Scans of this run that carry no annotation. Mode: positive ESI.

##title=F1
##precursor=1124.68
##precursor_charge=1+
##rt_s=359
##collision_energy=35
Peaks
	994.58, 8.7
	995.63, 5.7
	1037.60, 3.5
	1038.63, 3.1
	1065.64, 100.0
	1066.61, 99.2
	1095.65, 3.2
	1096.71, 4.1
	1105.69, 23.3
	1106.64, 26.4

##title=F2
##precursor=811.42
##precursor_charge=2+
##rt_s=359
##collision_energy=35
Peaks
	666.13, 10.3
	680.10, 44.5
	680.90, 8.1
	722.38, 4.9
	723.01, 7.1
	727.68, 3.8
	728.45, 3.6
	736.62, 100.0
	737.45, 17.4
	788.17, 19.6
	788.92, 4.8
	793.09, 7.5
	793.98, 5.0
	801.78, 5.3
	994.45, 3.5
	1065.44, 7.4
	1066.53, 5.7
	1164.48, 15.3
	1165.44, 11.1
	1166.48, 3.6
	1221.60, 4.8
	1222.59, 5.3

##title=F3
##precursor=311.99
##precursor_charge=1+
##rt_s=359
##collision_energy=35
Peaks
	177.02, 6.1
	204.09, 15.7
	206.09, 7.2
	210.10, 5.6
	211.06, 5.6
	246.05, 56.4
	247.07, 10.1
	248.07, 32.9
	249.13, 4.1
	269.92, 49.7
	283.93, 100.0

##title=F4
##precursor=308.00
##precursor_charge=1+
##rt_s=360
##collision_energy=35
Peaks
	175.08, 8.6
	202.14, 29.6
	208.09, 6.7
	209.18, 9.8
	244.02, 87.1
	245.13, 13.0
	265.94, 54.1
	280.12, 100.0

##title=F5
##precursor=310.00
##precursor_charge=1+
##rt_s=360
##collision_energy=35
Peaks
	177.07, 4.2
	202.09, 9.3
	204.00, 18.7
	208.10, 4.0
	209.03, 5.6
	244.02, 29.7
	245.21, 9.7
	246.04, 51.7
	247.15, 7.1
	267.87, 50.4
	281.97, 100.0

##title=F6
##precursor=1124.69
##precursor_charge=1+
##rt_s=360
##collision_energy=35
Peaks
	994.59, 7.5
	995.59, 6.4
	1037.66, 3.5
	1038.61, 3.7
	1065.67, 100.0
	1066.64, 88.0
	1095.65, 3.1
	1096.66, 3.2
	1105.65, 23.3
	1106.66, 23.7

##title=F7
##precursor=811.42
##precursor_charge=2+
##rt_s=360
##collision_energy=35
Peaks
	666.13, 11.1
	680.31, 41.0
	681.06, 10.5
	722.92, 18.8
	728.17, 4.0
	736.99, 100.0
	737.92, 3.0
	788.36, 17.7
	789.18, 11.0
	793.62, 7.9
	794.46, 4.1
	994.56, 3.2
	1066.51, 4.3
	1164.46, 7.3
	1165.49, 16.5
	1166.60, 4.4
	1222.62, 5.2
	1223.61, 3.2

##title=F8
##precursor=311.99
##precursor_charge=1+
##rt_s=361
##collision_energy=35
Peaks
	177.12, 5.9
	204.02, 17.7
	205.54, 3.1
	206.15, 5.3
	209.19, 3.9
	210.10, 4.7
	211.11, 5.6
	246.05, 57.5
	247.06, 14.6
	248.03, 26.9
	249.07, 3.6
	269.94, 53.1
	283.17, 9.0
	283.99, 100.0

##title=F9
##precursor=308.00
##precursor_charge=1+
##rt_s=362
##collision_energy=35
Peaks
	175.00, 8.5
	180.16, 3.5
	202.10, 27.4
	208.14, 7.0
	209.17, 9.5
	244.02, 83.0
	245.11, 12.9
	265.85, 53.1
	279.97, 100.0

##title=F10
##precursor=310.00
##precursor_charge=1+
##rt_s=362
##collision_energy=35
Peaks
	177.12, 5.8
	201.99, 8.4
	204.01, 21.0
	208.09, 4.6
	209.10, 6.6
	210.04, 3.6
	244.04, 27.8
	245.00, 6.0
	246.10, 57.0
	247.10, 6.9
	267.92, 53.9
	282.01, 100.0

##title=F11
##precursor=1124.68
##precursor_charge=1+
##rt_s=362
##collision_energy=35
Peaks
	994.57, 5.4
	995.68, 6.8
	1037.78, 3.2
	1065.67, 68.1
	1066.69, 100.0
	1096.74, 3.1
	1105.66, 15.0
	1106.65, 27.6

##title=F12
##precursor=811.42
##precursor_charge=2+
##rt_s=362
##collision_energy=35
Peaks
	666.21, 10.5
	680.09, 44.3
	680.96, 23.9
	722.68, 10.6
	723.50, 3.1
	727.71, 6.0
	728.65, 4.2
	736.67, 100.0
	737.56, 26.7
	788.25, 17.3
	788.92, 5.4
	793.31, 9.0
	794.23, 6.3
	801.76, 7.5
	1065.54, 5.7
	1066.56, 4.9
	1164.53, 12.4
	1165.56, 12.4
	1166.59, 4.7
	1221.66, 4.6
	1222.67, 8.2

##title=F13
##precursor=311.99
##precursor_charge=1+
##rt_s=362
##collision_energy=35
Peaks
	177.07, 4.5
	203.95, 18.3
	205.96, 9.1
	209.11, 3.2
	210.12, 4.2
	211.23, 6.1
	241.84, 3.2
	245.27, 5.3
	246.04, 52.5
	247.06, 14.6
	248.05, 35.4
	249.09, 3.8
	269.24, 5.3
	270.04, 47.4
	283.03, 7.9
	284.01, 100.0

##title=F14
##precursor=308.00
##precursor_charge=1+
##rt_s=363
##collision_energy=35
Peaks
	175.09, 8.6
	202.00, 26.3
	208.07, 7.3
	209.10, 9.0
	244.04, 83.3
	245.07, 12.2
	265.93, 51.1
	280.04, 100.0

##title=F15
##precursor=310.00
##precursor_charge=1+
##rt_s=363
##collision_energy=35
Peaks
	177.12, 3.8
	202.05, 8.8
	203.97, 15.6
	208.12, 4.6
	209.21, 6.6
	211.16, 3.1
	244.16, 24.8
	245.21, 6.2
	246.06, 58.0
	247.09, 9.2
	267.95, 50.5
	282.05, 100.0

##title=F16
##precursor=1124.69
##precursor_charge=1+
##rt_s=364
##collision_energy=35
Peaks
	994.54, 4.3
	995.60, 7.3
	1038.61, 4.5
	1065.66, 57.5
	1066.62, 100.0
	1096.62, 4.2
	1105.59, 11.8
	1106.60, 25.6

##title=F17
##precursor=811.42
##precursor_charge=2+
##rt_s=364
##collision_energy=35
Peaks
	665.78, 4.8
	666.62, 9.7
	679.96, 16.9
	680.56, 26.5
	722.83, 9.3
	723.49, 3.9
	728.12, 5.3
	736.86, 100.0
	737.89, 5.7
	788.24, 15.3
	788.99, 7.4
	793.69, 7.3
	994.44, 3.5
	995.49, 3.2
	1065.46, 5.9
	1066.55, 5.0
	1067.55, 3.0
	1164.51, 10.1
	1165.60, 14.4
	1166.54, 4.6
	1222.63, 5.5

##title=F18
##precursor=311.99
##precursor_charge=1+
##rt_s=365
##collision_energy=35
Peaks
	177.09, 5.5
	203.94, 18.6
	206.10, 9.2
	209.07, 3.4
	210.04, 4.7
	211.04, 6.3
	245.99, 54.5
	247.07, 6.5
	248.04, 28.8
	249.12, 4.5
	269.98, 53.6
	283.96, 100.0

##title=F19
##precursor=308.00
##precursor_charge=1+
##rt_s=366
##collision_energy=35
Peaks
	175.02, 8.0
	180.09, 3.2
	202.00, 25.9
	208.16, 7.3
	209.11, 8.8
	244.02, 83.9
	245.08, 10.8
	265.92, 48.6
	279.99, 100.0

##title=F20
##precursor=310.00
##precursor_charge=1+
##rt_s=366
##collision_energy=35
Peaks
	177.09, 8.6
	202.06, 9.4
	204.08, 15.1
	208.04, 3.7
	209.23, 6.8
	239.97, 4.2
	244.10, 23.8
	245.30, 7.7
	246.02, 57.3
	247.09, 7.1
	267.91, 54.5
	282.02, 100.0

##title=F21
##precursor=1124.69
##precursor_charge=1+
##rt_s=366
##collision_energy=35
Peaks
	994.52, 5.2
	995.59, 8.7
	1038.78, 3.8
	1065.62, 60.1
	1066.62, 100.0
	1096.69, 3.6
	1105.70, 14.7
	1106.63, 26.1

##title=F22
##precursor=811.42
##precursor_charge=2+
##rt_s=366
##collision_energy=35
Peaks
	666.13, 9.1
	680.08, 44.7
	680.97, 8.5
	722.62, 12.8
	727.70, 4.0
	736.59, 100.0
	737.47, 16.1
	787.82, 7.8
	788.54, 13.9
	793.22, 7.6
	794.01, 3.4
	801.73, 4.8
	994.38, 3.6
	1065.52, 6.7
	1066.47, 4.2
	1164.51, 15.1
	1165.54, 10.6
	1221.60, 7.4
	1222.65, 5.1

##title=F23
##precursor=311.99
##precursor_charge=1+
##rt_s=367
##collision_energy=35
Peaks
	177.08, 4.1
	203.98, 21.1
	205.98, 8.0
	209.10, 3.3
	210.13, 4.1
	211.13, 5.5
	245.16, 4.0
	246.05, 52.8
	247.08, 12.9
	248.05, 27.9
	269.05, 3.5
	269.95, 47.7
	283.98, 100.0

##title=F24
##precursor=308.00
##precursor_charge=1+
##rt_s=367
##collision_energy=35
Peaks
	174.96, 8.1
	180.17, 3.0
	202.07, 27.1
	208.14, 6.2
	209.17, 8.8
	238.06, 3.5
	244.04, 82.6
	245.14, 11.7
	265.93, 47.7
	280.03, 100.0

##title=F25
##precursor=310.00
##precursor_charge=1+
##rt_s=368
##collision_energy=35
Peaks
	177.05, 8.2
	202.06, 10.3
	203.98, 17.7
	208.03, 4.7
	209.14, 6.6
	244.04, 34.4
	245.27, 7.2
	246.02, 54.5
	247.10, 7.8
	267.89, 55.6
	282.04, 100.0

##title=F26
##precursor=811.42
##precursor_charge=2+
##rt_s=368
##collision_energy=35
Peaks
	666.23, 14.5
	667.13, 4.7
	680.21, 57.2
	680.99, 15.4
	722.87, 14.0
	723.69, 5.9
	727.92, 5.1
	736.71, 100.0
	737.43, 26.6
	787.90, 7.4
	788.70, 18.2
	793.24, 6.1
	794.02, 6.9
	801.82, 3.4
	995.57, 4.7
	1065.50, 5.1
	1066.48, 7.1
	1164.59, 9.9
	1165.66, 15.8
	1166.63, 5.4
	1221.56, 4.9
	1222.59, 7.3

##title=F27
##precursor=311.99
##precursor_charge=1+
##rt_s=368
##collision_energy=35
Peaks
	177.07, 5.7
	203.99, 18.2
	206.08, 8.2
	210.16, 6.4
	211.18, 5.5
	246.03, 58.3
	247.10, 14.0
	248.08, 30.0
	249.13, 4.4
	269.19, 4.5
	269.99, 48.5
	284.01, 100.0

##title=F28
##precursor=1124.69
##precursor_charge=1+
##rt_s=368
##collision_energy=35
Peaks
	994.55, 6.2
	995.66, 7.9
	1037.60, 3.5
	1038.67, 3.7
	1065.67, 96.2
	1066.62, 100.0
	1095.65, 3.8
	1096.73, 3.9
	1105.61, 20.4
	1106.61, 26.1

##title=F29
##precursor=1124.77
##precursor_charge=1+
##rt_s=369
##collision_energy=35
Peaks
	995.67, 5.9
	1038.70, 4.6
	1065.93, 15.9
	1066.67, 100.0
	1067.70, 4.4
	1096.67, 3.9
	1106.62, 28.0

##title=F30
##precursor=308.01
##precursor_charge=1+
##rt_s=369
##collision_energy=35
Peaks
	175.07, 8.6
	179.91, 3.7
	201.95, 25.6
	208.11, 9.7
	209.16, 10.3
	223.09, 3.2
	238.08, 3.0
	244.05, 87.2
	245.15, 9.0
	265.95, 51.7
	280.11, 100.0

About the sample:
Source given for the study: Brassica oleracea var. capitata
Instrument: LTQ-FT (Thermo Fisher Scientific)
Run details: treatment: 6t compost; organism: Brassica oleracea var. capitata; cultivar: YR Seisyun; tissue: leaf
Data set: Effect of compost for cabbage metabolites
